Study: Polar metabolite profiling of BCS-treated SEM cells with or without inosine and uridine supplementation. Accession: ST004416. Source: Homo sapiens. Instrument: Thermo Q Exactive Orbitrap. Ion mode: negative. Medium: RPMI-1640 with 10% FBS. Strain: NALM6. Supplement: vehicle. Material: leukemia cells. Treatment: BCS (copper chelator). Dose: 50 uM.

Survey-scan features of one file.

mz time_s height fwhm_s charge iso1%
423.026 124 4.9e6 22 - -
265.029 124 4.5e6 22 - -
832.987 124 2.2e6 17 1 42
212.003 124 2.1e6 21 - -
334.017 125 1.3e7 24 - -
335.009 125 5.2e6 22 - -
423.020 125 3.5e6 18 - -
260.992 125 3.5e6 21 - -
275.979 125 3.2e6 17 - -
151.982 125 2.1e6 19 - -
157.125 126 3.8e6 15 1 12
258.008 127 4.4e6 14 1 9
210.041 127 1.9e6 19 - -
374.245 128 2.4e6 24 - -
333.091 129 3.7e6 16 1 22
242.177 130 1.5e7 13 1 14
192.050 132 5.1e6 16 - -
94.981 133 4.3e6 56 - -
228.161 134 3.4e6 10 1 16
257.981 141 8.0e6 5 1 12
274.003 141 2.4e6 6 - -
661.057 142 2.2e6 16 1 31
135.058 144 1.7e7 13 1 8
259.031 144 1.4e7 25 1 5
236.003 144 3.6e6 12 1 11
129.057 144 3.4e6 13 1 9
161.037 144 2.2e6 10 1 9
155.987 145 1.1e7 10 1 7
199.976 145 2.3e6 10 1 9
703.999 147 4.3e6 15 1 33
259.533 149 4.1e6 24 - -
646.987 152 6.7e6 23 1 26
135.058 159 3.9e6 9 - -
94.981 162 3.7e6 10 - -
222.982 164 2.4e6 28 - -
178.993 165 1.4e7 37 1 8
148.995 165 8.4e6 35 1 9
138.987 167 3.3e6 7 - -
94.981 168 3.9e6 25 - -
135.058 168 2.7e6 23 - -
126.970 170 6.9e6 6 - -
458.909 171 1.6e7 22 1 17
122.992 171 7.1e6 6 - -
110.992 174 1.3e7 8 - -
426.937 178 2.9e8 20 1 16
365.975 178 8.5e6 15 1 10
186.958 179 6.8e6 37 1 10
292.964 181 1.4e7 29 - -
338.958 181 9.9e6 24 1 13
382.947 181 4.2e6 23 - -
291.956 181 2.9e6 15 - -
818.972 181 2.7e6 14 1 40
426.967 181 2.0e6 17 - -
154.964 182 3.8e7 36 - -
126.970 182 1.5e7 33 - -
140.983 182 4.3e6 6 - -
492.932 183 2.7e6 24 - -
184.962 185 7.8e7 37 1 7
228.951 185 1.5e7 36 - -
822.913 185 7.3e6 36 1 42
110.992 186 3.5e7 13 - -
136.005 186 2.6e6 22 - -
170.959 186 2.4e6 36 - -
155.968 187 2.6e6 29 - -
289.954 188 3.0e6 41 - -
123.010 189 3.1e6 23 - -
106.997 190 2.8e6 7 - -
110.992 191 4.0e7 11 - -
410.960 191 3.8e6 23 - -
94.996 191 2.9e6 15 - -
135.987 193 4.9e6 15 - -
142.964 194 4.2e6 26 - -
114.970 194 2.0e6 11 - -
140.983 195 1.2e7 11 - -
156.960 195 3.5e6 29 - -
106.997 195 2.9e6 5 - -
153.990 195 2.8e6 8 - -
319.970 196 1.9e6 23 - -
139.991 198 1.8e7 15 - -
87.996 198 2.8e6 23 - -
128.965 198 2.1e6 29 - -
153.990 201 3.1e6 9 - -
258.008 202 3.9e6 17 - -
395.015 202 2.5e6 16 - -
257.951 202 2.0e6 17 - -
229.959 203 5.7e6 88 - -
139.991 204 2.1e7 6 - -
87.885 204 1.1e7 18 - -
138.992 204 2.7e6 22 - -
168.985 205 9.6e6 107 - -
129.021 206 5.9e6 15 - -
257.955 206 2.7e6 10 - -
307.003 206 2.7e6 8 - -
258.011 206 2.4e6 6 - -
87.997 208 4.4e6 21 - -
124.000 209 5.6e6 26 - -
106.997 210 5.2e6 15 - -
306.967 210 3.6e6 9 - -
258.998 210 2.3e6 14 - -
278.983 210 2.1e6 22 - -
110.992 211 5.5e7 10 - -
261.974 211 5.0e6 41 - -
138.993 211 3.0e6 11 - -
257.963 212 8.7e6 92 - -
124.988 213 4.1e6 39 - -
226.009 214 5.4e6 31 - -
112.988 214 3.6e6 28 - -
262.983 214 3.1e6 8 - -
110.992 216 5.7e7 15 - -
140.983 216 2.0e7 24 - -
199.011 216 1.8e7 95 1 16
395.178 217 3.3e6 20 - -
122.992 218 5.6e7 7 - -
106.997 218 5.1e6 18 - -
214.988 218 3.7e6 78 - -
212.985 219 4.2e6 40 - -
82.996 219 3.3e6 55 - -
138.992 219 2.6e6 9 - -
153.994 220 1.5e7 72 - -
162.003 220 5.3e6 85 - -
394.923 220 3.2e6 38 - -
395.015 220 2.5e6 10 - -
228.009 221 2.9e6 25 - -
257.876 222 3.7e6 14 - -
152.985 222 2.8e6 8 - -
198.987 222 1.9e6 20 - -
228.979 224 5.8e6 85 - -
94.996 224 4.6e6 24 - -
200.984 224 2.2e6 8 - -
139.991 225 2.7e7 32 - -
261.980 225 2.7e7 98 - -
107.992 225 8.8e6 100 - -
228.997 225 3.7e6 63 - -
152.990 226 2.3e8 103 - -
232.974 226 2.9e7 97 - -
140.983 226 2.0e7 8 1 9
87.885 226 1.7e7 22 - -
173.008 226 2.4e6 47 - -
350.975 227 1.7e8 99 - -
122.992 227 5.8e7 21 - -
260.980 227 3.9e7 95 - -
257.970 227 1.9e7 86 - -
245.982 227 1.2e7 84 - -
217.987 227 1.1e7 93 - -
185.970 227 5.5e6 93 - -
258.004 227 5.4e6 64 - -
198.003 227 3.5e6 36 - -
138.993 227 3.3e6 20 - -
212.018 227 3.2e6 24 - -
207.983 227 2.8e6 54 - -
305.978 227 1.9e6 40 - -
260.987 228 2.8e7 98 - -
204.979 228 7.9e6 97 1 22
177.980 228 4.2e6 87 - -
189.993 228 3.7e6 89 - -
352.981 228 3.3e6 77 - -
231.983 229 2.5e7 94 - -
257.967 229 2.3e7 97 - -
197.978 229 4.0e6 14 - -
153.990 229 3.1e6 38 - -
197.007 229 2.2e6 11 - -
259.977 231 2.9e8 97 - -
275.979 231 6.9e7 95 - -
140.983 231 2.1e7 46 - -
123.996 231 4.9e6 47 - -
94.996 231 4.2e6 10 - -
138.981 231 3.1e6 49 - -
200.018 232 2.5e7 98 - -
235.978 232 2.5e6 43 - -
246.985 232 1.9e6 11 - -
87.885 233 1.9e7 7 - -
278.983 233 3.4e6 62 - -
214.996 233 2.9e6 55 - -
241.974 233 2.3e6 25 - -
380.010 233 2.2e6 11 - -
351.979 234 2.4e7 98 - -
123.988 234 3.1e6 57 - -
305.970 235 7.1e6 13 - -
257.868 235 6.3e6 44 - -
106.997 235 5.1e6 7 - -
257.955 235 4.1e6 14 - -
395.168 235 3.7e6 17 - -
138.993 235 3.5e6 6 - -
307.004 235 3.1e6 6 - -
260.969 235 2.8e6 59 - -
394.915 235 2.8e6 11 - -
791.016 235 2.5e6 17 - -
88.106 235 2.5e6 70 - -
424.000 235 2.0e6 20 - -
121.001 236 3.0e6 32 - -
155.977 236 2.2e6 72 - -
123.996 237 4.3e6 49 - -
395.174 239 5.5e6 33 - -
262.988 239 3.7e6 24 - -
259.984 241 3.2e8 98 - -
110.992 241 5.6e7 14 - -
230.990 241 3.5e7 98 - -
138.021 241 2.9e7 95 - -
154.986 241 1.2e7 100 - -
172.024 241 1.1e7 90 1 21
